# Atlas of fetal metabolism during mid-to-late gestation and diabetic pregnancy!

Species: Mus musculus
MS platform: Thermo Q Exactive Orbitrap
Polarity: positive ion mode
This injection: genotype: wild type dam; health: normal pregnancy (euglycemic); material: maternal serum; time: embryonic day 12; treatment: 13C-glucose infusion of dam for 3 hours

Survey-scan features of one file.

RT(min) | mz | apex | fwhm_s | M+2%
25.92 | 212.1047 | 2.4e4 | 46 | -
25.92 | 251.1997 | 4.1e3 | 46 | -
25.92 | 110.0602 | 3.6e3 | 28 | -
25.98 | 212.1253 | 2.6e4 | 21 | -
25.98 | 122.0964 | 5.0e3 | 78 | -
25.98 | 245.2100 | 4.5e3 | 43 | -
25.98 | 242.1743 | 3.8e3 | 28 | -
26.15 | 171.1061 | 6.3e3 | 25 | -
26.15 | 187.2244 | 5.3e3 | 80 | -
26.15 | 241.1439 | 4.7e3 | 63 | -
26.15 | 232.1901 | 4.6e3 | 49 | -
26.15 | 319.1652 | 4.4e3 | 35 | -
26.15 | 204.0860 | 4.3e3 | 70 | -
26.15 | 159.1014 | 4.2e3 | 31 | -
26.15 | 205.1178 | 4.0e3 | 70 | -
26.21 | 214.2522 | 5.3e3 | 85 | -
26.21 | 201.1480 | 4.7e3 | 259 | -
26.21 | 268.1533 | 4.5e3 | 156 | -
26.21 | 370.1846 | 4.5e3 | 116 | -
26.21 | 194.1286 | 3.9e3 | 32 | -
26.27 | 200.2367 | 8.5e3 | 95 | -
26.33 | 213.1952 | 7.6e3 | 63 | -
26.33 | 214.2161 | 6.1e3 | 32 | -
26.33 | 338.3405 | 5.1e3 | 49 | -
26.33 | 343.2044 | 4.7e3 | 77 | -
26.39 | 212.0527 | 8.9e3 | 106 | -
26.45 | 174.1848 | 7.1e3 | 49 | -
26.45 | 127.0752 | 4.7e3 | 91 | -
26.50 | 158.1900 | 4.8e4 | 63 | -
26.50 | 212.1043 | 2.6e4 | 42 | -
26.50 | 171.1199 | 8.3e3 | 28 | -
26.50 | 224.0908 | 4.4e3 | 63 | -
26.56 | 212.1081 | 1.2e4 | 98 | -
26.56 | 89.0713 | 4.7e3 | 66 | -
26.56 | 159.0648 | 4.4e3 | 91 | -
26.56 | 155.0811 | 4.3e3 | 49 | -
26.56 | 111.1169 | 4.2e3 | 56 | -
26.56 | 153.0503 | 4.1e3 | 35 | -
26.56 | 460.0335 | 3.6e3 | 35 | -
26.62 | 245.2100 | 4.4e3 | 31 | -
26.62 | 512.4136 | 4.0e3 | 31 | -
26.68 | 186.2212 | 3.7e4 | 141 | -
26.68 | 243.1946 | 4.7e3 | 73 | -
26.68 | 237.1845 | 3.6e3 | 20 | -
26.73 | 91.0545 | 6.0e3 | 77 | -
26.73 | 258.2054 | 4.7e3 | 28 | -
26.73 | 226.0972 | 4.3e3 | 210 | -
26.73 | 226.1218 | 4.2e3 | 38 | -
26.79 | 212.1360 | 9.5e3 | 117 | -
26.79 | 327.0764 | 6.4e3 | 70 | -
26.79 | 104.0426 | 5.0e3 | 52 | -
26.79 | 215.1383 | 4.8e3 | 207 | -
26.79 | 241.2156 | 4.3e3 | 46 | -
26.91 | 212.1311 | 1.9e4 | 24 | -
26.91 | 570.4553 | 5.1e3 | 38 | -
26.91 | 208.1542 | 4.6e3 | 35 | -
26.97 | 200.1720 | 4.1e3 | 24 | -
27.08 | 190.1434 | 4.9e3 | 242 | -
27.08 | 148.0964 | 4.4e3 | 38 | -
27.14 | 212.0594 | 4.1e4 | 70 | -
27.14 | 138.0546 | 3.8e3 | 32 | -
27.20 | 212.1046 | 2.6e4 | 46 | -
27.26 | 212.1363 | 1.0e4 | 39 | -
27.26 | 171.1198 | 7.6e3 | 25 | -
27.26 | 194.1285 | 4.6e3 | 35 | -
27.26 | 247.2259 | 4.3e3 | 70 | -
27.26 | 195.1374 | 4.0e3 | 42 | -
27.32 | 280.1534 | 4.4e3 | 25 | -
27.44 | 152.0702 | 4.4e3 | 126 | -
27.55 | 212.0126 | 4.1e4 | 70 | -
27.55 | 104.0427 | 5.4e3 | 28 | -
27.55 | 118.0524 | 5.2e3 | 28 | -
27.55 | 319.1652 | 5.0e3 | 63 | -
27.55 | 211.1433 | 4.9e3 | 87 | -
27.55 | 268.1029 | 4.5e3 | 59 | -
27.61 | 216.2316 | 4.5e3 | 31 | -
27.67 | 210.1852 | 4.4e3 | 73 | -
27.67 | 199.0962 | 4.3e3 | 87 | -
27.72 | 155.0810 | 4.1e3 | 18 | -
27.78 | 208.1541 | 3.7e3 | 21 | -
